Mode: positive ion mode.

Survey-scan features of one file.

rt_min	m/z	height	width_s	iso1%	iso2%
16.62	105.958	1.3e1	5	-	-
16.62	530.460	1.0e1	5	-	-
16.62	618.600	4.4e1	8	-	-
16.62	550.536	4.2e1	7	-	-
16.62	634.643	4.0e1	5	-	-
16.62	538.540	3.3e1	4	-	-
16.62	139.996	2.0e1	6	-	-
16.62	688.686	1.9e1	4	-	-
16.62	561.523	1.7e1	6	-	-
16.63	147.943	1.1e1	8	-	-
16.63	140.997	9.1e0	7	-	-
16.64	609.618	3.5e1	6	-	-
16.64	553.563	1.9e1	10	-	-
16.64	515.432	1.2e1	5	-	-
16.65	182.198	2.9e1	13	-	-
16.65	429.249	2.9e1	4	-	-
16.65	659.627	2.4e1	4	-	-
16.65	611.647	1.4e1	4	-	-
16.65	486.519	1.0e1	5	-	-
16.66	261.161	3.2e1	4	-	-
16.66	574.537	2.5e1	6	-	-
16.66	535.493	1.7e1	7	-	-
16.66	136.029	1.6e1	8	-	-
16.67	565.552	2.7e1	15	-	-
16.67	581.603	2.4e1	3	-	-
16.67	521.497	1.8e1	5	-	-
16.68	536.522	3.1e1	5	-	-
16.68	663.658	2.3e1	3	-	-
16.68	615.570	2.3e1	4	-	-
16.68	783.600	3.4e1	3	-	-
16.68	525.533	1.8e1	8	-	-
16.69	634.634	5.5e1	12	-	-
16.69	664.671	3.6e1	8	-	-
16.69	605.591	2.8e1	7	-	-
16.69	696.669	2.0e1	5	-	-
16.69	556.588	1.5e1	4	-	-
16.69	709.713	1.3e1	5	-	-
16.70	603.581	2.5e1	8	-	-
16.70	105.960	1.3e1	4	-	-
16.70	518.473	1.2e1	5	-	-
16.71	632.618	4.4e1	6	-	-
16.71	338.356	3.8e1	4	-	-
16.71	554.565	3.2e1	10	-	-
16.71	690.692	2.5e1	7	-	-
16.71	579.559	2.2e1	4	-	-
16.71	102.080	1.7e1	6	-	-
16.72	102.132	4.6e1	19	-	-
16.72	594.601	4.1e1	6	-	-
16.72	593.578	3.5e1	8	-	-
16.72	564.553	3.4e1	3	-	-
16.72	182.194	3.3e1	9	-	-
16.72	647.643	2.6e1	7	-	-
16.73	568.581	4.1e1	7	-	-
16.73	540.552	3.3e1	5	-	-
16.73	640.591	2.6e1	3	-	-
16.73	598.540	1.8e1	4	-	-
16.73	587.539	1.7e1	3	-	-
16.73	215.129	1.5e1	4	-	-
16.73	756.730	1.3e1	4	-	-
16.73	157.090	8.1e0	4	-	-
16.73	591.561	3.8e1	4	-	-
16.73	660.659	2.9e1	4	-	-
16.73	672.648	2.6e1	5	-	-
16.73	645.619	2.6e1	10	-	-
16.73	755.720	1.1e1	5	-	-
16.74	702.694	2.3e1	13	-	-
16.74	512.517	2.0e1	5	-	-
16.74	735.750	1.0e1	3	-	-
16.74	441.336	1.0e1	4	-	-
16.75	586.538	1.8e1	6	-	-
16.75	546.529	1.6e1	4	-	-
16.76	620.612	4.7e1	4	-	-
16.76	566.584	4.3e1	6	-	-
16.76	624.646	3.8e1	10	-	-
16.76	103.960	2.1e1	7	-	-
16.76	587.531	1.7e1	9	-	-
16.76	750.697	9.1e0	3	-	-
16.76	112.024	9.1e0	7	-	-
16.77	563.535	3.1e1	7	-	-
16.77	579.574	3.0e1	12	-	-
16.77	616.587	2.8e1	4	-	-
16.77	671.631	2.0e1	4	-	-
16.77	574.548	1.9e1	4	-	-
16.77	734.730	1.7e1	5	-	-
16.77	585.512	1.6e1	3	-	-
16.77	142.102	1.0e1	4	-	-
16.77	575.400	9.1e0	5	-	-
16.77	478.455	8.4e0	6	-	-
16.78	580.580	4.6e1	9	-	-
16.78	622.642	4.0e1	6	-	-
16.78	548.527	3.0e1	14	-	-
16.78	229.143	1.4e1	3	-	-
16.79	582.596	3.7e1	8	-	-
16.79	660.647	3.7e1	5	-	-
16.79	688.680	2.2e1	6	-	-
16.79	535.503	2.1e1	7	-	-
16.79	339.348	1.3e1	5	-	-
16.79	331.227	8.4e0	3	-	-
16.79	536.176	5.7e1	7	-	-
16.79	562.544	3.0e1	4	-	-
16.79	541.154	1.5e1	5	-	-
16.79	517.452	1.4e1	3	-	-
16.79	482.488	1.0e1	4	-	-
16.79	158.974	1.0e1	13	-	-
16.80	596.607	4.3e1	4	-	-
16.80	594.605	4.2e1	6	-	-
16.80	652.679	3.3e1	3	-	-
16.80	644.620	2.8e1	6	-	-
16.80	672.641	2.5e1	13	-	-
16.80	560.513	2.2e1	3	-	-
16.82	632.627	4.3e1	5	-	-
16.82	566.566	4.2e1	5	-	-
16.82	550.544	3.9e1	18	-	-
16.82	536.531	3.3e1	4	-	-
16.82	414.278	3.3e1	7	-	-
16.82	600.542	2.3e1	3	-	-
16.82	217.108	1.9e1	3	-	-
16.82	593.471	1.6e1	4	-	-
16.82	505.460	1.4e1	9	-	-
16.82	513.521	8.6e0	5	-	-
16.83	546.512	2.5e1	3	-	-
16.83	674.660	2.4e1	4	-	-
16.83	567.580	2.3e1	7	-	-
16.83	535.493	1.9e1	3	-	-
16.83	583.617	1.8e1	5	-	-
16.83	654.593	1.7e1	3	-	-
16.84	564.559	3.9e1	12	-	-
16.84	524.521	3.1e1	6	-	-
16.84	614.570	2.8e1	5	-	-
16.84	540.562	2.5e1	4	-	-
16.84	670.606	1.5e1	6	-	-
16.84	712.659	1.2e1	3	-	-
16.84	483.475	9.1e0	4	-	-
16.84	610.625	4.0e1	3	-	-
16.84	576.551	3.4e1	17	-	-
16.84	508.493	2.2e1	7	-	-
16.84	728.681	1.8e1	5	-	-
16.84	129.992	1.4e1	15	-	-
16.84	105.959	1.1e1	5	-	-
16.85	608.615	4.6e1	4	-	-
16.85	607.599	3.9e1	4	-	-
16.85	633.610	3.6e1	4	-	-
16.85	595.592	3.0e1	5	-	-
16.85	522.502	2.6e1	5	-	-
16.85	555.573	1.6e1	6	-	-
16.85	526.445	1.2e1	8	-	-
16.85	715.681	1.2e1	5	-	-
16.86	102.130	3.6e1	3	-	-
16.86	652.670	3.5e1	4	-	-
16.86	621.613	3.1e1	3	-	-
16.86	690.689	2.8e1	9	-	-
16.86	102.097	1.7e1	5	-	-
16.86	518.466	1.5e1	5	-	-
16.87	636.644	4.9e1	7	-	-
16.87	568.593	4.2e1	7	-	-
16.87	273.176	3.6e1	7	-	-
16.87	684.641	2.9e1	9	-	-
16.87	628.587	2.3e1	10	-	-
16.87	635.618	2.2e1	5	-	-
16.87	523.508	2.1e1	4	-	-
16.87	672.648	2.0e1	8	-	-
16.87	217.113	1.9e1	5	-	-
16.87	514.535	1.1e1	5	-	-
16.87	737.646	9.6e0	4	-	-
16.88	580.592	4.9e1	16	-	-
16.88	588.554	3.4e1	4	-	-
16.88	521.480	1.5e1	9	-	-
16.88	727.684	9.4e0	4	-	-
16.89	606.596	5.5e1	5	-	-
16.89	536.517	3.5e1	2	-	-
16.89	617.578	2.8e1	7	-	-
16.89	615.554	2.5e1	5	-	-
16.89	563.546	2.4e1	5	-	-
16.89	545.502	1.7e1	5	-	-
16.90	646.639	3.9e1	7	-	-
16.90	538.539	3.5e1	10	-	-
16.90	661.636	2.3e1	7	-	-
16.90	639.668	2.0e1	5	-	-
16.90	535.510	2.0e1	5	-	-
16.90	549.542	1.7e1	5	-	-
16.90	611.654	1.5e1	8	-	-
16.90	492.469	1.5e1	8	-	-
16.90	743.716	1.3e1	4	-	-
16.90	500.522	9.1e0	7	-	-
16.90	662.658	3.6e1	7	-	-
16.90	645.621	2.8e1	3	-	-
16.90	686.658	2.5e1	6	60	-
16.90	656.609	2.0e1	4	-	-
16.90	265.967	1.8e1	4	-	-
16.90	780.761	8.1e0	5	-	-
16.91	102.133	3.6e1	3	-	-
16.91	549.515	2.6e1	9	-	-
16.91	703.693	1.5e1	7	-	-
16.92	622.636	4.5e1	7	-	-
16.92	666.685	2.8e1	9	-	-
16.92	577.550	2.4e1	4	-	-
16.92	569.587	1.8e1	7	-	-
16.92	215.138	1.7e1	7	-	-
16.92	498.508	1.7e1	4	-	-
16.92	452.421	1.2e1	5	-	-
16.92	170.102	1.2e1	6	-	-
16.93	576.566	4.5e1	8	-	-
16.93	621.599	3.6e1	2	-	-
16.93	315.197	8.1e0	3	-	-
16.94	592.584	5.1e1	5	-	-
16.94	484.495	1.1e1	4	-	-
16.95	551.550	1.6e1	3	-	-
16.95	587.533	1.5e1	7	-	-
16.95	522.513	2.1e1	3	-	-
16.95	569.494	1.5e1	3	-	-
16.95	555.596	1.4e1	4	-	-
16.95	342.195	1.0e1	4	-	-
16.96	339.802	2.5e1	4	-	-
16.96	103.961	2.5e1	11	-	-
16.96	581.573	2.4e1	4	-	-
16.96	645.605	2.3e1	3	-	-
16.97	175.152	4.1e1	7	-	-
16.97	664.674	3.2e1	10	-	-
16.97	659.638	2.4e1	7	-	-
16.98	339.656	5.1e1	4	-	-
16.98	336.340	2.7e1	4	-	-
16.98	683.622	2.1e1	6	-	-
16.98	296.299	1.3e1	4	-	-
16.99	193.163	5.0e1	5	-	-
16.99	352.334	3.7e1	2	-	-
16.99	209.164	3.5e1	6	-	-
16.99	173.140	2.5e1	4	-	-
16.99	557.485	1.5e1	4	-	-
16.99	517.436	1.1e1	6	-	-
16.99	531.480	8.8e0	4	-	-
17.00	198.191	3.9e1	4	-	-
17.00	304.312	2.4e1	4	-	-
17.01	408.324	4.7e1	5	-	-
17.01	612.549	1.7e1	3	-	-
17.01	699.665	1.6e1	5	-	-
17.01	163.158	1.1e1	4	-	-
17.01	339.010	3.0e1	4	-	-
17.01	610.625	2.8e1	4	-	-
17.01	571.508	1.9e1	6	-	-
17.02	251.194	5.2e1	5	-	-
17.02	561.537	1.9e1	4	-	-
17.03	149.029	1.5e1	7	-	-
17.03	379.379	1.5e1	7	-	-
17.03	583.597	1.4e1	4	-	-
17.03	301.166	1.1e1	3	-	-
17.04	550.539	4.2e1	6	-	-
17.04	590.575	4.0e1	13	-	-
17.04	526.547	2.6e1	4	-	-
17.04	696.647	2.0e1	7	-	-
17.05	413.273	4.0e1	4	-	-
17.05	512.527	2.3e1	5	-	-
17.05	553.557	2.2e1	4	-	-
17.06	554.580	3.5e1	5	-	-
17.06	549.515	2.4e1	5	-	-
17.06	671.622	2.3e1	5	-	-
17.06	720.732	2.2e1	3	-	-
17.06	496.495	1.8e1	6	-	-
17.06	533.498	1.5e1	5	-	-
17.06	540.456	1.2e1	4	-	-
17.06	582.592	5.2e1	5	-	-
17.06	624.652	5.0e1	3	-	-
17.06	704.704	3.3e1	5	-	-
17.06	567.567	3.2e1	3	-	-
17.06	706.718	2.9e1	3	-	-
17.06	570.485	2.0e1	6	-	-
17.06	710.674	1.6e1	6	-	-
17.06	735.720	1.5e1	4	-	-
17.06	711.641	1.0e1	4	-	-
17.07	678.684	4.9e1	6	-	-
17.07	635.631	3.7e1	6	-	-
17.07	587.522	2.1e1	3	-	-
17.08	628.590	4.6e1	4	-	-
17.08	538.542	4.5e1	5	-	-
17.08	664.686	4.4e1	4	-	-
17.08	560.520	2.9e1	7	-	-
17.08	587.534	2.7e1	5	-	-
17.08	226.962	2.2e1	6	-	-
17.08	712.691	1.9e1	8	-	-
17.08	731.741	1.9e1	6	-	-
17.09	607.592	4.8e1	6	-	-
17.09	524.529	3.2e1	5	-	-
17.09	663.674	3.1e1	5	-	-
17.09	732.723	2.9e1	4	-	-
17.09	753.567	1.7e1	4	-	-
17.10	554.570	3.9e1	10	-	-
17.10	540.558	3.8e1	6	-	-
17.10	659.624	3.3e1	4	-	-
17.10	601.544	3.1e1	5	-	-
17.10	687.445	2.8e1	4	-	-
17.10	215.136	2.0e1	4	-	-
17.10	464.420	8.7e0	4	-	-
17.11	695.507	3.8e1	5	-	-
17.11	617.589	3.2e1	6	-	-
17.11	637.657	3.1e1	4	-	-
17.11	661.632	2.8e1	5	-	-
17.11	129.995	1.8e1	7	-	-
17.11	111.022	1.1e1	6	-	-
17.12	696.685	2.3e1	4	-	-
17.12	744.518	1.7e1	6	-	-
17.12	737.587	1.5e1	5	-	-
17.12	681.474	1.4e1	4	-	-
17.12	170.107	1.4e1	2	-	-
17.12	105.960	1.3e1	16	-	-
17.12	590.570	5.3e1	4	-	-
17.12	616.579	4.7e1	6	-	-
17.12	595.596	4.3e1	4	-	-
17.12	419.322	3.8e1	7	-	-
17.12	522.510	3.2e1	7	-	-
17.12	645.609	2.9e1	3	-	-
17.12	537.528	2.5e1	8	-	-
17.12	535.505	2.5e1	5	-	-
17.12	217.109	2.3e1	6	-	-
17.12	545.488	2.1e1	18	-	-
17.12	697.637	2.0e1	6	-	-
17.12	492.459	1.1e1	3	-	-
17.13	566.574	5.6e1	10	-	-
17.13	591.568	3.9e1	8	-	-
17.13	548.521	3.9e1	9	-	-
17.13	719.716	1.9e1	4	-	-
17.13	158.969	1.5e1	3	-	-
17.14	651.656	3.6e1	6	-	-
17.14	413.277	3.3e1	10	-	-
17.14	686.209	2.0e1	7	-	-
17.14	699.233	1.3e1	4	-	-
17.14	149.032	1.3e1	6	-	-
17.15	674.661	4.7e1	3	-	-
17.15	593.591	4.2e1	12	-	-
17.15	577.553	3.4e1	5	-	-
17.15	691.679	2.4e1	3	-	-
17.15	533.489	2.4e1	4	-	-
17.15	719.679	1.9e1	4	-	-
17.15	511.517	1.8e1	7	-	-
17.15	770.761	1.3e1	4	-	-
17.16	600.559	3.0e1	8	-	-
17.16	685.220	2.2e1	3	-	-
17.16	250.185	1.7e1	4	-	-
17.16	331.219	1.3e1	9	-	-
17.17	273.173	4.3e1	11	-	-
17.17	633.614	3.9e1	5	-	-
17.17	551.542	3.7e1	5	-	-
17.17	589.549	3.3e1	4	-	-
17.17	494.481	2.3e1	7	-	-
17.17	559.491	2.1e1	4	-	-
17.17	519.483	1.8e1	6	-	-
17.17	497.478	1.3e1	3	-	-
17.17	517.462	9.1e0	4	-	-
17.17	607.604	5.5e1	7	-	-
17.17	602.565	5.1e1	11	-	-
17.17	605.584	4.4e1	4	-	-
17.17	673.639	3.0e1	5	-	-
17.17	419.329	2.6e1	12	-	-
17.17	709.734	1.6e1	5	-	-
17.18	576.557	5.1e1	11	-	-
17.18	700.677	3.6e1	10	-	-
17.18	567.558	3.3e1	5	-	-
17.18	441.307	3.0e1	7	-	-
17.18	684.643	2.9e1	5	-	-
17.18	229.146	1.8e1	5	-	-
17.18	495.465	1.5e1	5	-	-
17.19	603.563	4.2e1	9	-	-
17.19	630.608	4.2e1	11	-	-
17.19	688.668	3.8e1	9	-	-
17.19	601.551	3.1e1	9	-	-
17.19	640.679	2.1e1	4	-	-
17.19	521.486	1.9e1	3	-	-
17.20	647.627	4.3e1	6	-	-
17.20	675.665	3.2e1	8	-	-
17.20	613.563	2.5e1	4	-	-
17.20	695.711	2.2e1	5	-	-
17.20	712.678	2.0e1	5	-	-
17.20	215.133	1.9e1	6	-	-
17.20	505.457	1.8e1	11	-	-
17.20	502.439	1.1e1	3	-	-
17.21	581.583	4.8e1	10	-	-
17.21	649.660	4.2e1	4	-	-
17.21	355.292	3.1e1	12	-	-
17.21	685.658	2.2e1	4	-	-
17.21	681.599	1.5e1	3	-	-
17.22	552.553	5.4e1	4	-	-
17.22	619.601	4.1e1	14	-	-
17.22	690.694	3.5e1	3	-	-
17.22	443.347	3.5e1	9	-	-
17.22	540.562	3.3e1	7	-	-
17.22	534.515	3.2e1	16	-	-
17.22	226.961	3.0e1	6	-	-
17.22	583.596	2.5e1	2	-	-
17.22	689.691	1.8e1	3	-	-
17.22	514.524	1.5e1	4	-	-
17.22	112.115	1.0e1	12	-	-
17.23	565.554	4.7e1	18	-	-
17.23	593.580	4.7e1	5	-	-
17.23	692.688	4.1e1	5	-	-
17.23	643.591	3.1e1	9	-	-
17.23	615.557	3.0e1	8	-	-
17.23	699.645	2.0e1	10	-	-
17.23	486.280	9.1e0	7	-	-
17.23	568.589	5.2e1	7	-	-
17.23	563.546	3.5e1	4	-	-
17.23	677.687	3.3e1	3	-	-
17.24	660.644	5.2e1	8	-	-
